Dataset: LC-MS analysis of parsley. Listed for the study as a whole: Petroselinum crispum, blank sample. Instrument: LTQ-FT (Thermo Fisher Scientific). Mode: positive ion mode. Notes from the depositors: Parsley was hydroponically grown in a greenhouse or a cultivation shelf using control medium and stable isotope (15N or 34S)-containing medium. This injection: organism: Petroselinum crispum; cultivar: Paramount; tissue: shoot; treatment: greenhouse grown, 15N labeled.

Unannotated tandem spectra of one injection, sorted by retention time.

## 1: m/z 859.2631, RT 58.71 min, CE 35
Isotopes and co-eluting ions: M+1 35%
strong (>30%): 271.0067 519.0929
medium (5-30%): 433.0125 611.1923

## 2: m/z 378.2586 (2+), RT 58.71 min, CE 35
strong (>30%): 358.2395 402.2755 446.3339
medium (5-30%): 147.1010 191.0241 293.0760 297.2147 314.2905 337.0112 360.2571 385.2468 490.0003
weak (<5%): 341.1400 361.2190 490.6610 738.3922

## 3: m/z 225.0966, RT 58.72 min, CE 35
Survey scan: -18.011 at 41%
strong (>30%): 206.9847
medium (5-30%): 165.1051 179.0637 182.8600 183.9373 189.0446 197.1236 208.1181 208.9998
weak (<5%): 104.9791 146.9608 163.0311

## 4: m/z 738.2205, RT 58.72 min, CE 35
strong (>30%): 271.0721 272.0763 273.0468 520.1260 521.1729 522.0670
medium (5-30%): 274.1735 322.9100 380.8582 424.7670 433.9914 489.2983 519.2000 651.1028 651.9798 694.1786 719.3428
weak (<5%): 490.3176

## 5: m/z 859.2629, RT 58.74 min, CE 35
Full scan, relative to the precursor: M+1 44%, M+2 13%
strong (>30%): 271.0711 519.1310
medium (5-30%): 433.2001 611.2255

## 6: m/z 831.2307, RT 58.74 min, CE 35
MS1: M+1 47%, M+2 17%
strong (>30%): 301.0821
medium (5-30%): 286.0749

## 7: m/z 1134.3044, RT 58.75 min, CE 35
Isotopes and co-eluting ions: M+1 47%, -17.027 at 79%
strong (>30%): 707.5049 880.8964 951.4203 952.9983 972.8208
medium (5-30%): 661.8243 788.6333

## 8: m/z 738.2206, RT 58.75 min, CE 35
strong (>30%): 271.0180 272.0804 273.0909 520.1873 521.0659 522.1417
medium (5-30%): 274.1418 380.8902 425.0146 442.1906 519.2856 650.2857 651.1322 652.1107 719.3057
weak (<5%): 469.0264 489.3219 720.2979

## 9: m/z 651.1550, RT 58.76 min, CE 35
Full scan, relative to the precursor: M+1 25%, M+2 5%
strong (>30%): 271.0481 272.1481 519.2568 520.1229
medium (5-30%): 433.9847 566.1642
weak (<5%): 476.2730 565.2728

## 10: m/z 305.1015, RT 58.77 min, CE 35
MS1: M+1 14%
strong (>30%): 202.9813

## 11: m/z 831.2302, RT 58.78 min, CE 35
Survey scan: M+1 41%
strong (>30%): 301.1722
medium (5-30%): 286.1618

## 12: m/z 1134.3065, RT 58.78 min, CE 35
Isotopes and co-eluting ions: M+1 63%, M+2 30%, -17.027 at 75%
strong (>30%): 953.4415 972.1017 1003.1862
medium (5-30%): 395.2313 479.7692 586.2089 588.7424 725.2927 789.1189 969.0435 987.2715 999.6426 1013.5245 1101.5100

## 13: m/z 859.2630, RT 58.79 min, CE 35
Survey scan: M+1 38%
strong (>30%): 271.0385 272.1530 519.1409 520.1287
medium (5-30%): 433.0847 434.1600 612.2955
weak (<5%): 842.1181

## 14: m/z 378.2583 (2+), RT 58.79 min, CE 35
strong (>30%): 146.9224 358.2802 402.2800 446.3687
medium (5-30%): 191.0566 234.8187 253.1020 292.9198 297.1616 314.2109 336.7748 341.0549 360.2402 385.2242 429.2756 445.7006 490.2749
weak (<5%): 270.0720

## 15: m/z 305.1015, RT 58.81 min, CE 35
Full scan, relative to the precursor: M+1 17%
strong (>30%): 202.9432

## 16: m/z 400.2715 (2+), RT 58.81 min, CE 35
strong (>30%): 147.0772 358.1737 385.1427 446.2702 490.2957
medium (5-30%): 190.9597 262.2256 278.7767 292.9946 297.2601 314.2407 322.9252 336.8997 341.2679 381.0738 382.3386 383.1573 429.1862

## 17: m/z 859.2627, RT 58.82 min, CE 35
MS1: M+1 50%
strong (>30%): 271.0521 272.1364 519.1548 520.1299
medium (5-30%): 433.0942 434.0386 612.3346
weak (<5%): 313.1937

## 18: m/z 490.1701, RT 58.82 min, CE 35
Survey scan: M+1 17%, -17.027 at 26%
strong (>30%): 473.2207
medium (5-30%): 309.0504 429.2456 431.3829 453.2870 472.5184 481.0998

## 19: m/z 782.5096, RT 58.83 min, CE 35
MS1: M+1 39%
strong (>30%): 270.9755 297.2148 309.0617 323.1524 336.9984 367.0121 380.9944 401.7649 425.0693 469.0330 486.3035 513.2902 711.1138 764.2222
medium (5-30%): 293.1434 398.3268 442.2203 473.1868

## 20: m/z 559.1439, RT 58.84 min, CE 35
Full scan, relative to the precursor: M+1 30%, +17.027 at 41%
strong (>30%): 230.8042 395.2156 541.2537
medium (5-30%): 228.9539 248.9904 311.2495 358.9391 376.8866 409.1802 478.0807 534.4008 541.9092
weak (<5%): 165.1003 411.3273 511.2598 522.5532

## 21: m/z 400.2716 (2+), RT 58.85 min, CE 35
strong (>30%): 147.0203 358.2182 385.1466 446.2072 490.2741
medium (5-30%): 190.8932 235.0666 278.9604 297.2160 314.1226 323.0422 337.0641 341.0196 380.9919 382.2408 383.2604 429.2238 534.2844

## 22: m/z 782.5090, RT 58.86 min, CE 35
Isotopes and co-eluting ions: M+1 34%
strong (>30%): 278.7961 322.8696 354.1751 381.0755 424.9428 764.2875
medium (5-30%): 271.0773 337.0583 367.1517 385.2382 398.0023 410.7148 429.0171 442.0716 455.0760 468.7706 557.0704 568.3494

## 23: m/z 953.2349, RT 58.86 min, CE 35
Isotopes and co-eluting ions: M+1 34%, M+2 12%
strong (>30%): 333.1514 394.8421 399.3361 585.2144 587.1132 682.2712 753.3419 761.0259 778.7034 789.0570 818.5268 823.4469 863.3784 867.4774 909.1523 917.1856 920.9150 935.1194

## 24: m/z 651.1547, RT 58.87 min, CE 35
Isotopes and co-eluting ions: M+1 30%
strong (>30%): 271.1560 272.1872 520.1110
medium (5-30%): 434.1318 475.9955 519.1769 565.9737

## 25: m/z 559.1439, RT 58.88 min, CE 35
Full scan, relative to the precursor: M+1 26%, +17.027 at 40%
strong (>30%): 230.8429 394.9318
medium (5-30%): 273.0649 293.3361 359.1277 376.8427 394.2987 540.4664 541.3018 549.3506
weak (<5%): 347.1559 477.2935 501.5280 515.2467 522.9055 550.4254

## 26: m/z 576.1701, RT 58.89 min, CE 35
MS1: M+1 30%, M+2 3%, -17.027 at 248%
strong (>30%): 394.9651
medium (5-30%): 494.4911 557.3254 558.3660
weak (<5%): 359.0844

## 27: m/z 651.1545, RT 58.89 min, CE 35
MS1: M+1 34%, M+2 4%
strong (>30%): 271.0757 519.1387
medium (5-30%): 565.0163
weak (<5%): 433.0408

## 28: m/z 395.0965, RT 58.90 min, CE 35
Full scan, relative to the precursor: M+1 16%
strong (>30%): 147.0381
medium (5-30%): 118.9934 231.1005 291.1273 377.2354
weak (<5%): 126.9225 165.0190

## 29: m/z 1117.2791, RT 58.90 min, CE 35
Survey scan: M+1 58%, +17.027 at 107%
strong (>30%): 617.2676
medium (5-30%): 449.2302 525.3044 543.1183 567.4305 585.0128 587.1429 599.1169 1010.4045

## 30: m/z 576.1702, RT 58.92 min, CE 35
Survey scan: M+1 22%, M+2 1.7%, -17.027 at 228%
strong (>30%): 395.0012
medium (5-30%): 255.1370 359.0581 494.2751 495.1014 557.0281 558.3405
weak (<5%): 513.2104
